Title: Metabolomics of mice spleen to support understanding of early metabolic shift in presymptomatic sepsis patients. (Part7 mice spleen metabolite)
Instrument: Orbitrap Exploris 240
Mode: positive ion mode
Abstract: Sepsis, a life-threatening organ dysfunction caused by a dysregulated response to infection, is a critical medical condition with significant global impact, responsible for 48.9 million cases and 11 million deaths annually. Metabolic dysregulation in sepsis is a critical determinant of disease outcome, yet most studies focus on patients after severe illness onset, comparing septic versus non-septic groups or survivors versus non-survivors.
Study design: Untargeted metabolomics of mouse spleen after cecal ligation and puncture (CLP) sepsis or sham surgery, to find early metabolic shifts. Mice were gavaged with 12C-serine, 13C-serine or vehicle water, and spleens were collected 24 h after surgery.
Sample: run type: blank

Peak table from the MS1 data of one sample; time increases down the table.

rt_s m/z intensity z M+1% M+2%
615 498.401 8.3e4 - - -
615 85.101 7.0e4 - - -
616 303.289 2.0e5 - - -
616 521.829 9.8e4 - - -
616 383.246 9.4e4 - - -
616 253.143 7.4e4 - - -
616 427.210 7.0e4 - - -
616 174.962 6.5e4 - - -
616 283.225 6.3e4 - - -
616 287.269 6.3e4 - - -
616 143.107 6.0e4 - - -
616 187.133 9.4e4 - - -
616 223.169 8.7e4 - - -
616 323.916 8.4e4 - - -
616 113.096 7.5e4 - - -
616 365.303 7.4e4 - - -
617 283.263 4.1e5 - - -
617 385.154 3.9e5 1 20 -
617 311.295 1.3e5 - - -
617 394.214 1.3e5 - - -
617 350.947 7.5e4 - - -
617 326.147 7.1e4 - - -
617 631.894 6.2e4 - - -
617 154.123 6.2e4 - - -
617 570.458 5.5e4 - - -
618 305.269 1.4e5 - - -
618 281.209 9.0e4 - - -
618 410.348 8.8e4 - - -
618 615.455 8.0e4 - - -
618 322.295 7.2e4 - - -
618 254.248 7.0e4 - - -
618 347.125 7.0e4 - - -
618 207.174 6.7e4 - - -
618 507.793 6.2e4 - - -
618 440.268 6.1e4 - - -
618 148.097 5.5e4 - - -
618 325.235 9.4e4 - - -
618 163.075 8.6e4 - - -
618 135.080 7.7e4 - - -
618 518.812 5.7e4 - - -
